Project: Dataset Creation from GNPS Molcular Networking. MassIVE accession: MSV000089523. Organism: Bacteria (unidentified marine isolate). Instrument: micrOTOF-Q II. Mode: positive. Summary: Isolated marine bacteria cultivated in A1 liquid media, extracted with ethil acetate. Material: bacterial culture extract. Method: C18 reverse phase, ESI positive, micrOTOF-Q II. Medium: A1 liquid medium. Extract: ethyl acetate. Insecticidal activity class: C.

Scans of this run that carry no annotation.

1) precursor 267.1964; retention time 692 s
103.0567 : 100;
107.0845 : 70;
108.0755 : 52;
109.0016 : 52;
117.0509 : 43;
121.1075 : 58;
122.0759 : 35;
132.0806 : 65;
135.0904 : 96;
136.0788 : 41;
250.1353 : 62;
251.1271 : 45;
264.8716 : 23;
265.1111 : 67

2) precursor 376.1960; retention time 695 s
136.0574 : 8;
267.1469 : 7;
291.0929 : 7;
293.2137 : 8;
308.1313 : 68;
309.1299 : 9;
320.1273 : 13;
321.1260 : 10;
340.1503 : 10;
356.2333 : 7;
358.2466 : 11;
361.1328 : 9;
374.1720 : 16;
376.1940 : 100

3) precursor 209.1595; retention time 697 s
91.0476 : 48;
93.0675 : 45;
95.0709 : 24;
103.0538 : 51;
105.0683 : 29;
106.0556 : 24;
107.0854 : 100;
115.0507 : 99;
121.0020 : 24;
122.0620 : 21;
136.0842 : 22;
140.0428 : 78;
150.0958 : 24;
151.0638 : 20

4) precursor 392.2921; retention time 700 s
91.0504 : 2;
95.0799 : 2;
105.0706 : 2;
108.0413 : 8;
117.0628 : 2;
120.0789 : 13;
121.1017 : 2;
122.0919 : 2;
266.1381 : 2;
284.1384 : 2;
296.1266 : 4;
376.2584 : 2;
390.2649 : 2;
392.2936 : 100

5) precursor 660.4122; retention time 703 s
98.0928 : 4;
380.3297 : 1;
398.3382 : 1;
542.3800 : 1;
560.3945 : 1;
660.4092 : 100

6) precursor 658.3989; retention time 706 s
98.0933 : 14;
311.1818 : 2;
367.2024 : 2;
369.2219 : 4;
380.3392 : 4;
381.3367 : 3;
398.3378 : 7;
399.3371 : 2;
542.3854 : 6;
543.3883 : 3;
560.3705 : 3;
561.3861 : 3;
656.7528 : 3;
658.3931 : 100

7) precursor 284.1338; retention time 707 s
104.0512 : 48;
108.0425 : 32;
116.0469 : 29;
118.0580 : 30;
119.0439 : 35;
133.0976 : 34;
134.0658 : 36;
143.0820 : 41;
154.0660 : 30;
155.0714 : 29;
255.0868 : 30;
257.1124 : 30;
266.2113 : 32;
282.1058 : 100

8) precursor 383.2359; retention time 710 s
105.0664 : 9;
146.0728 : 6;
166.0524 : 4;
253.0996 : 5;
262.2488 : 4;
268.1086 : 6;
269.1295 : 4;
276.2107 : 3;
291.2204 : 4;
293.1051 : 6;
364.2516 : 7;
367.2074 : 6;
381.2174 : 15;
383.2314 : 100

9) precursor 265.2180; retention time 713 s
92.0493 : 20;
95.0834 : 100;
97.0590 : 24;
105.0623 : 20;
107.0825 : 54;
109.0985 : 95;
110.1028 : 26;
111.0787 : 41;
116.0547 : 20;
121.0935 : 29;
130.0610 : 16;
145.0654 : 20;
147.0269 : 20;
263.1800 : 17

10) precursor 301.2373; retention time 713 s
91.0489 : 49;
95.0803 : 76;
99.0922 : 43;
105.0770 : 83;
109.0238 : 45;
111.0859 : 78;
117.0737 : 68;
121.1061 : 100;
152.0980 : 46;
242.0328 : 47;
263.1903 : 64;
265.2186 : 46;
283.1864 : 48;
284.0963 : 52

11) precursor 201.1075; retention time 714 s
91.0520 : 79;
103.0587 : 42;
104.0537 : 27;
105.0363 : 54;
107.0457 : 73;
115.0538 : 69;
116.0552 : 46;
117.0537 : 57;
118.0466 : 41;
119.0433 : 100;
120.0428 : 71;
129.0445 : 55;
131.0469 : 75;
132.0464 : 25

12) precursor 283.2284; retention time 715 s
79.0436 : 43;
94.0574 : 51;
95.0909 : 65;
103.0487 : 95;
107.0929 : 89;
109.0170 : 52;
109.1056 : 85;
115.0695 : 43;
122.0749 : 48;
123.0825 : 51;
133.0875 : 42;
135.1125 : 42;
177.0389 : 63;
269.0886 : 100

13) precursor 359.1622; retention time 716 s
91.0557 : 10;
111.0820 : 5;
196.2421 : 5;
291.1885 : 5;
299.1089 : 5;
301.1376 : 7;
307.0539 : 8;
313.1384 : 7;
325.1771 : 5;
331.1710 : 10;
341.1466 : 6;
343.2065 : 5;
357.1641 : 11;
359.1571 : 100

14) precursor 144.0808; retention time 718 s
99.0006 : 23;
113.0329 : 100;
114.0321 : 45;
117.0689 : 27;
126.0651 : 32

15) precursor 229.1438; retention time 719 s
93.0624 : 2;
94.0629 : 5;
95.0625 : 5;
96.0689 : 8;
107.0507 : 100;
108.0599 : 10;
117.0670 : 2;
120.0650 : 2;
121.0744 : 45;
122.0818 : 55;
123.0906 : 27;
130.0616 : 2

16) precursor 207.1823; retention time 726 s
91.0468 : 75;
95.0835 : 21;
97.0627 : 57;
105.0620 : 100;
106.0626 : 37;
107.0776 : 31;
108.0686 : 33;
108.1234 : 50;
109.0788 : 38;
117.0656 : 54;
124.0845 : 30;
131.0827 : 30;
132.0793 : 27;
151.0762 : 31

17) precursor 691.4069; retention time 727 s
314.1189 : 7;
319.1271 : 11;
337.1451 : 38;
338.1504 : 6;
341.2253 : 9;
355.1483 : 9;
371.1688 : 8;
372.1584 : 49;
373.1646 : 100;
374.1708 : 23;
375.1689 : 15;
377.1664 : 6;
378.1680 : 12;
691.4066 : 11

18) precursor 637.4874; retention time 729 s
95.0817 : 12;
107.0839 : 7;
109.1018 : 13;
111.0802 : 5;
121.0986 : 7;
161.1304 : 5;
265.2162 : 83;
266.2192 : 16;
283.2262 : 100;
284.2288 : 20;
301.2351 : 33;
302.2406 : 7;
319.2470 : 29;
320.2518 : 4

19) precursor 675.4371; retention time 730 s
321.1777 : 11;
339.1823 : 22;
340.1926 : 3;
341.2259 : 14;
342.2273 : 5;
354.2328 : 5;
356.9787 : 3;
357.1982 : 100;
358.1935 : 16;
359.1745 : 9;
362.1988 : 3;
380.2115 : 3;
381.2089 : 4;
398.2164 : 6

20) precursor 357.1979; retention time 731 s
105.0582 : 39;
107.0599 : 30;
125.0686 : 23;
164.0817 : 24;
271.1704 : 33;
289.1849 : 50;
307.1771 : 42;
312.2062 : 24;
314.1191 : 25;
323.1555 : 23;
325.1438 : 26;
355.1708 : 50;
355.2694 : 100;
357.2009 : 67

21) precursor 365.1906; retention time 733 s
95.0787 : 8;
96.0410 : 8;
107.0776 : 4;
109.0629 : 4;
119.0723 : 5;
120.0331 : 4;
260.1200 : 4;
293.2091 : 5;
295.2244 : 4;
313.2346 : 7;
324.2530 : 4;
346.1736 : 7;
363.2019 : 8;
365.1935 : 100

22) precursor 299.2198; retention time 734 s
79.0560 : 22;
91.0476 : 37;
93.0732 : 26;
95.0800 : 37;
97.0565 : 35;
103.0479 : 33;
105.0673 : 49;
110.0597 : 20;
115.0535 : 37;
119.0856 : 49;
265.2136 : 100;
283.1096 : 22;
284.1348 : 35;
297.1316 : 26

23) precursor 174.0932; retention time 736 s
90.0351 : 40;
99.0149 : 67;
101.0073 : 34;
102.0424 : 41;
103.0559 : 30;
112.0159 : 28;
115.0530 : 100;
116.0549 : 74;
118.0928 : 31;
128.0511 : 34;
130.0616 : 80;
142.0606 : 31;
143.0688 : 36;
155.0537 : 36

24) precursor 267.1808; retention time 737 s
92.0496 : 28;
93.0717 : 44;
94.0609 : 27;
95.0836 : 100;
103.0600 : 27;
105.0624 : 49;
109.1111 : 36;
117.0546 : 25;
121.1019 : 24;
126.0593 : 31;
128.0229 : 29;
133.0936 : 20;
174.0901 : 27;
265.2049 : 47

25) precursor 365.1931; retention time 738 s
98.0639 : 1;
128.0569 : 1;
275.2036 : 1;
276.1422 : 1;
279.1612 : 1;
280.1680 : 1;
292.1933 : 1;
293.2067 : 3;
295.1329 : 1;
328.1394 : 1;
344.2316 : 1;
347.1873 : 1;
363.1777 : 4;
365.1910 : 100

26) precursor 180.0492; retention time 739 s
91.0509 : 44;
98.9991 : 39;
102.0528 : 57;
103.0320 : 38;
104.0489 : 58;
105.0540 : 45;
109.0090 : 63;
118.0579 : 40;
118.9840 : 38;
121.0585 : 48;
135.0834 : 45;
137.0143 : 69;
164.0198 : 100;
180.0497 : 63

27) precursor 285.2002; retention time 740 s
91.0495 : 48;
93.0633 : 65;
107.0447 : 100;
113.0360 : 41;
123.0270 : 43;
124.0726 : 52;
126.0319 : 39;
135.0967 : 47;
141.0469 : 40;
158.0703 : 47;
167.0565 : 42;
253.1917 : 48;
265.2232 : 55;
269.1494 : 48

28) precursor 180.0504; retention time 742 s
91.0487 : 89;
97.0079 : 20;
102.0425 : 27;
104.0441 : 28;
109.0119 : 89;
109.0782 : 41;
110.0155 : 55;
117.0589 : 28;
121.0576 : 46;
122.0611 : 24;
125.0605 : 16;
134.0100 : 18;
136.0275 : 47;
180.0467 : 100

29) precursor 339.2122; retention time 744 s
111.0429 : 1;
135.0803 : 1;
207.1868 : 1;
265.1345 : 1;
268.0969 : 1;
274.1358 : 1;
281.1584 : 1;
293.1093 : 1;
294.1055 : 1;
295.1261 : 2;
303.1908 : 1;
312.1081 : 2;
337.2072 : 1;
339.2118 : 100

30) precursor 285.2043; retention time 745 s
91.0475 : 100;
94.0552 : 41;
95.0503 : 22;
98.0601 : 24;
106.0708 : 52;
107.0813 : 74;
108.0393 : 30;
109.0714 : 30;
110.0607 : 28;
119.0904 : 70;
121.0985 : 30;
130.0621 : 31;
137.1222 : 22;
283.2114 : 29

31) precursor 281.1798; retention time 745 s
95.0471 : 31;
98.0039 : 39;
102.0351 : 35;
107.0426 : 37;
115.0538 : 100;
117.0629 : 36;
128.0670 : 49;
130.0706 : 40;
137.0434 : 32;
142.0643 : 54;
143.0780 : 99;
263.1850 : 37;
264.1261 : 34;
279.1250 : 34

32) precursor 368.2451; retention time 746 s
97.0237 : 19;
105.0619 : 27;
112.0836 : 16;
262.1096 : 22;
281.0890 : 15;
284.1202 : 16;
296.1596 : 19;
320.0922 : 15;
325.1894 : 27;
335.1685 : 17;
349.2222 : 22;
350.1859 : 28;
352.2138 : 25;
366.2072 : 100

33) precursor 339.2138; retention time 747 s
97.0092 : 1;
103.0483 : 1;
108.0786 : 1;
110.0581 : 1;
276.1518 : 1;
295.1732 : 1;
297.1534 : 1;
298.1447 : 1;
304.1529 : 1;
321.1791 : 1;
322.2021 : 2;
323.1632 : 1;
337.2010 : 2;
339.2136 : 100

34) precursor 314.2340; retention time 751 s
91.0641 : 18;
95.0890 : 32;
98.0159 : 19;
105.0671 : 23;
106.0684 : 25;
111.0553 : 16;
115.0505 : 19;
129.0878 : 16;
268.0436 : 16;
277.1264 : 18;
284.1203 : 16;
295.1472 : 16;
298.1420 : 16;
312.1527 : 100

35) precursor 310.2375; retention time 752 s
91.0488 : 61;
95.0788 : 45;
101.0539 : 100;
102.0615 : 31;
107.0842 : 38;
109.0575 : 28;
111.0788 : 38;
143.0789 : 30;
144.0823 : 56;
219.1767 : 23;
275.2068 : 77;
293.1917 : 53;
294.1270 : 38;
295.1123 : 38

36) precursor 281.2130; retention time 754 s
91.0498 : 100;
97.0912 : 65;
99.0755 : 39;
105.0702 : 43;
107.0948 : 71;
123.0254 : 41;
125.0523 : 71;
135.1138 : 42;
143.1003 : 40;
253.1400 : 44;
263.2110 : 86;
264.1950 : 41;
265.1251 : 44;
265.2137 : 44

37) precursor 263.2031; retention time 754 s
91.0511 : 63;
91.1052 : 26;
93.0679 : 50;
95.0800 : 100;
96.0841 : 21;
105.0737 : 61;
107.0920 : 22;
109.1090 : 82;
112.0236 : 31;
113.0373 : 28;
126.0410 : 38;
134.1033 : 29;
144.0531 : 39;
145.0929 : 21

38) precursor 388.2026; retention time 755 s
97.0748 : 8;
103.0508 : 11;
107.0573 : 3;
115.0464 : 2;
117.0777 : 4;
143.0726 : 3;
144.0842 : 5;
145.0925 : 3;
245.1241 : 3;
271.1078 : 2;
286.1347 : 2;
359.1923 : 2;
386.1884 : 2;
388.2028 : 100

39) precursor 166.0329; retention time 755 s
93.0499 : 25;
94.9875 : 17;
105.0683 : 100;
105.8671 : 13;
106.0823 : 25;
106.8882 : 12;
109.0106 : 17;
109.0677 : 14;
110.9481 : 10;
117.0611 : 16;
121.0011 : 21;
123.0101 : 23

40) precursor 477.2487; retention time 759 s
144.0861 : 57;
160.0729 : 19;
258.1687 : 20;
267.0457 : 29;
281.0902 : 18;
296.0947 : 18;
297.1772 : 19;
301.1291 : 19;
329.2037 : 21;
334.1728 : 63;
347.1862 : 19;
427.2760 : 23;
475.2227 : 35;
477.2512 : 100

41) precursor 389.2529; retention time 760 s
103.0490 : 3;
105.0674 : 2;
107.0504 : 2;
122.0331 : 2;
274.1038 : 2;
278.2201 : 2;
323.2214 : 2;
335.2185 : 2;
336.2437 : 2;
338.2279 : 2;
371.1457 : 2;
373.2481 : 2;
387.2159 : 11;
389.2475 : 100

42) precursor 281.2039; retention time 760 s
93.0645 : 27;
95.0796 : 32;
97.0699 : 30;
99.0760 : 65;
100.0802 : 42;
105.0655 : 65;
109.0957 : 75;
115.0396 : 36;
135.1025 : 29;
220.0709 : 37;
263.0748 : 26;
263.2061 : 36;
265.1028 : 100;
279.0828 : 51

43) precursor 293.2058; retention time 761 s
93.0679 : 42;
95.0825 : 100;
99.0440 : 44;
100.0870 : 48;
106.0732 : 47;
108.0891 : 97;
110.0627 : 47;
129.0508 : 59;
133.0762 : 41;
137.0379 : 44;
274.2691 : 47;
275.1913 : 64;
277.1373 : 51;
291.1469 : 43

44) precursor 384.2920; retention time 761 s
105.0406 : 18;
114.0533 : 12;
117.0851 : 64;
126.0516 : 19;
257.1598 : 12;
309.2144 : 18;
337.1181 : 12;
347.2008 : 20;
366.1840 : 14;
367.1445 : 30;
367.2741 : 100;
368.1646 : 13;
368.2660 : 46;
382.2192 : 17

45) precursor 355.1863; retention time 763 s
91.0541 : 16;
105.0677 : 11;
137.0675 : 10;
142.0603 : 10;
270.1570 : 12;
293.1431 : 11;
295.0996 : 14;
304.1539 : 11;
306.0894 : 12;
310.1196 : 11;
311.1437 : 11;
319.2469 : 33;
353.2070 : 41;
355.1914 : 100

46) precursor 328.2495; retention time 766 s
91.0545 : 62;
94.0628 : 37;
97.0602 : 35;
105.0647 : 64;
119.0682 : 34;
124.1167 : 37;
131.0827 : 53;
183.0769 : 35;
258.1341 : 37;
291.1935 : 100;
294.0954 : 37;
300.1931 : 32;
310.1304 : 35;
326.2111 : 51

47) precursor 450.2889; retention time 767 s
98.0914 : 13;
134.0661 : 3;
265.0952 : 3;
293.0990 : 3;
324.1764 : 3;
350.2620 : 19;
368.2596 : 2;
383.3188 : 3;
396.2547 : 3;
414.3290 : 100;
415.3298 : 16;
418.1440 : 2;
431.2400 : 3;
448.1980 : 3

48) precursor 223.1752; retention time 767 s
91.0565 : 46;
94.0258 : 38;
95.0892 : 56;
96.0412 : 44;
101.0526 : 34;
105.0668 : 100;
108.0600 : 44;
109.1130 : 48;
115.0492 : 32;
120.0362 : 31;
121.0637 : 29;
133.1135 : 38;
165.0436 : 38;
205.1516 : 29

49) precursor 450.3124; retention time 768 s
98.0926 : 7;
350.2629 : 5;
398.3146 : 2;
414.3376 : 70;
415.3333 : 15;
416.3292 : 3;
448.3142 : 2;
450.3108 : 100

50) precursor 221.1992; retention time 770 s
91.0476 : 100;
94.0707 : 26;
95.0752 : 34;
96.0772 : 18;
97.0631 : 24;
103.0534 : 45;
105.0686 : 51;
107.0878 : 49;
109.1035 : 36;
110.0979 : 27;
119.0762 : 35;
124.1164 : 17;
133.1030 : 36;
134.1263 : 19

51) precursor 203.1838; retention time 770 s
89.0311 : 25;
91.0507 : 53;
93.0592 : 31;
95.0798 : 24;
103.0473 : 47;
105.0678 : 100;
106.0691 : 25;
107.0847 : 42;
118.0998 : 31;
119.0462 : 24;
121.0934 : 26;
130.0681 : 27;
133.0982 : 56;
147.1111 : 23

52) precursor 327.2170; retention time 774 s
93.0564 : 7;
103.0502 : 7;
105.0656 : 9;
106.0663 : 8;
107.0835 : 7;
131.0433 : 7;
265.2112 : 7;
283.1603 : 7;
284.1998 : 7;
307.1513 : 7;
310.1281 : 14;
311.1371 : 7;
325.2007 : 100;
327.2206 : 53

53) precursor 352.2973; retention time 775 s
91.0534 : 6;
95.0543 : 68;
96.0562 : 9;
99.0548 : 7;
105.0657 : 13;
112.0867 : 13;
262.1125 : 8;
279.2182 : 6;
301.1192 : 6;
319.2334 : 13;
334.2826 : 100;
335.2951 : 35;
350.1934 : 14;
352.2920 : 85

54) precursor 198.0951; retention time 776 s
93.0645 : 35;
103.0475 : 38;
107.9908 : 38;
108.0757 : 32;
115.0816 : 37;
122.0109 : 33;
126.0456 : 65;
128.0625 : 100;
155.0948 : 29

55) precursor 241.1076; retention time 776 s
91.0486 : 23;
95.0832 : 17;
105.0681 : 25;
107.0812 : 16;
109.0950 : 45;
113.0357 : 15;
115.0533 : 48;
129.0388 : 13;
140.0453 : 100;
141.0555 : 28;
167.0644 : 21;
168.0688 : 22;
169.0788 : 40;
211.0754 : 15

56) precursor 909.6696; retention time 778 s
398.3395 : 67;
399.3446 : 100;
400.3473 : 43;
401.3532 : 4

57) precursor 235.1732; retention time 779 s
95.0791 : 9;
103.0521 : 15;
104.0628 : 16;
105.0662 : 21;
106.0451 : 14;
107.0570 : 43;
108.0721 : 59;
109.1007 : 16;
117.9800 : 4;
118.9028 : 4;
119.0712 : 18;
121.0735 : 100;
127.9138 : 10;
219.1465 : 15

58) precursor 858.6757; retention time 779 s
371.2201 : 2;
396.9046 : 3;
398.3394 : 90;
399.0255 : 3;
399.1483 : 3;
399.3431 : 100;
400.3429 : 12;
401.3509 : 5;
531.1937 : 2

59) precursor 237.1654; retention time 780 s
93.0622 : 21;
103.0531 : 34;
105.0787 : 24;
107.0675 : 50;
108.0657 : 82;
109.0750 : 47;
110.0749 : 25;
112.0390 : 21;
115.0873 : 19;
118.0686 : 22;
121.0733 : 100;
122.1000 : 24;
135.0855 : 20;
171.0867 : 24

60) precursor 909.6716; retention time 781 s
398.3405 : 67;
399.3437 : 100;
400.3470 : 42;
401.3520 : 4
